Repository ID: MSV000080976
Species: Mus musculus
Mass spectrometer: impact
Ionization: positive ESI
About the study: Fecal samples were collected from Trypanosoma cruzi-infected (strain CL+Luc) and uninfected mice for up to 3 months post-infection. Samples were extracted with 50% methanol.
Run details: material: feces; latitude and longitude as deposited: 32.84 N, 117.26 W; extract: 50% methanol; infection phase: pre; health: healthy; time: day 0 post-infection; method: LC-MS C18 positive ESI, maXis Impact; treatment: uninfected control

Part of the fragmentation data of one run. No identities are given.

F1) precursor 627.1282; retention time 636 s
m/z        I
117.096    49
389.252    100
409.270    80
438.291    73
447.297    87
467.312    53
505.339    59
563.378    59
621.423    69
624.431    53

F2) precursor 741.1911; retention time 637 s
m/z        I
99.085     83
117.095    97
403.253    79
432.273    86
504.328    74
679.460    97
692.136    86
692.467    84
737.506    100
739.496    72

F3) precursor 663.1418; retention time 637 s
m/z        I
117.096    100
157.124    37
175.137    59
389.247    41
431.284    38
447.293    60
448.299    38
505.337    48
563.375    56
621.418    55

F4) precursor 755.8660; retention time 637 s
m/z        I
117.094    91
175.136    74
438.288    62
447.296    69
505.339    72
726.831    66
737.500    66
740.834    100
741.169    63
741.503    80

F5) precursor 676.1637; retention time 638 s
m/z        I
117.096    65
389.252    70
395.255    70
424.274    83
447.292    74
453.297    63
482.317    68
673.131    77
673.462    100
673.708    66

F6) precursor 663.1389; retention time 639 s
m/z        I
117.095    80
380.251    65
389.252    90
438.292    72
447.294    100
467.313    60
505.337    76
563.377    68
621.419    84
661.462    70

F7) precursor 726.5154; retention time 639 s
m/z        I
99.084     56
431.282    56
446.288    72
447.293    94
468.302    68
504.324    61
677.795    69
678.127    59
723.492    100
724.991    89

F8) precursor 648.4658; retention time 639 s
m/z        I
108.090    42
117.095    100
380.249    49
389.256    64
438.288    55
447.294    63
505.336    62
621.422    47
628.765    80
629.099    69

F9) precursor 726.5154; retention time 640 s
m/z        I
99.085     73
117.095    64
157.124    64
409.269    57
447.297    88
467.315    62
468.301    61
496.328    57
563.378    69
724.993    100

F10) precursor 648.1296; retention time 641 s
m/z        I
108.090    60
117.095    100
175.137    72
389.254    61
438.288    62
447.292    80
467.310    61
505.336    76
563.378    96
621.419    72

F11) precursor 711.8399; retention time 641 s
m/z        I
117.095    39
157.124    32
175.137    30
389.254    36
438.291    35
621.416    35
663.116    38
692.469    32
709.984    59
710.233    100

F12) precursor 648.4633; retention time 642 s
m/z        I
117.095    70
175.137    51
380.248    49
389.252    89
438.291    75
438.792    48
447.295    100
505.335    84
563.378    68
621.417    86

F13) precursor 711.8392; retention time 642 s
m/z        I
115.080    56
117.095    67
175.136    80
389.252    62
447.289    52
475.306    53
663.120    67
679.460    48
709.984    92
710.234    100

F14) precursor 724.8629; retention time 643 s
m/z        I
439.280    27
447.295    23
468.299    30
497.324    23
721.151    68
721.240    20
721.486    100
721.815    66
722.158    31
722.488    25

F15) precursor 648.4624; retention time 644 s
m/z        I
117.094    53
175.137    56
389.252    68
438.289    65
447.294    100
505.334    70
563.379    70
621.417    76
645.426    54
645.676    74

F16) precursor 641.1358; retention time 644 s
m/z        I
380.248    71
389.253    64
409.269    92
409.767    53
438.289    100
447.294    99
467.310    97
467.810    58
496.333    67
505.335    50

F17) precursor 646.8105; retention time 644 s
m/z        I
389.251    78
409.269    73
438.291    59
447.293    100
467.311    73
496.331    60
505.335    70
563.378    69
621.420    60
643.772    57

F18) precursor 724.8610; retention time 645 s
m/z        I
389.255    30
439.281    27
468.300    25
497.323    24
621.417    27
721.148    60
721.486    100
721.819    55
722.152    31
722.483    29

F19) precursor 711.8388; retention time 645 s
m/z        I
117.096    77
438.289    73
446.283    65
447.291    94
504.331    63
505.335    68
621.417    66
679.461    72
709.475    58
710.233    100

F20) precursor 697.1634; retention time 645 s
m/z        I
117.095    100
389.253    76
395.253    66
438.293    79
447.294    80
482.312    75
511.334    64
648.440    64
677.463    79
679.459    81

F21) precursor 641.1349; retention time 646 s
m/z        I
117.095    42
351.227    42
380.248    65
389.252    64
409.269    85
409.769    43
438.290    100
447.294    79
467.310    80
496.332    56

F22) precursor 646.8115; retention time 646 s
m/z        I
380.246    55
389.251    78
409.270    81
438.287    72
447.294    100
467.310    76
496.331    52
505.335    81
563.375    70
621.418    83

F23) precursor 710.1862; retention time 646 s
m/z        I
175.135    48
389.252    48
438.289    47
447.293    48
505.336    55
621.420    47
706.468    51
706.809    78
707.144    100
707.479    69

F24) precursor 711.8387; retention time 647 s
m/z        I
117.094    62
388.247    70
389.253    63
417.269    69
446.286    64
447.291    83
505.336    84
562.370    60
679.464    65
710.232    100

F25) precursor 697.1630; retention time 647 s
m/z        I
115.080    52
117.095    73
419.263    60
424.273    72
447.295    100
453.296    60
467.308    57
482.317    63
505.336    78
621.419    73

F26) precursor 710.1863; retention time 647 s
m/z        I
417.267    63
446.286    54
447.291    57
475.307    62
504.329    75
679.461    56
706.470    66
706.811    100
707.140    93
707.468    54

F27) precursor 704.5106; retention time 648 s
m/z        I
388.245    45
389.252    48
409.268    44
417.268    38
447.297    36
475.309    38
504.329    50
648.110    70
648.446    100
648.781    58

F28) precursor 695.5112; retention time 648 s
m/z        I
117.094    47
438.289    52
453.296    67
511.338    52
648.110    49
648.441    52
679.456    50
692.136    56
692.471    100
692.802    52

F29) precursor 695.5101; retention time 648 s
m/z        I
117.095    77
389.254    78
409.270    62
424.278    70
447.295    77
453.296    70
651.435    62
679.459    72
692.131    63
692.470    100

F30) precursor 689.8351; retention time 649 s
m/z        I
117.095    90
380.250    75
395.255    86
409.271    85
424.277    95
438.293    97
447.296    100
453.297    87
482.321    87
648.448    69
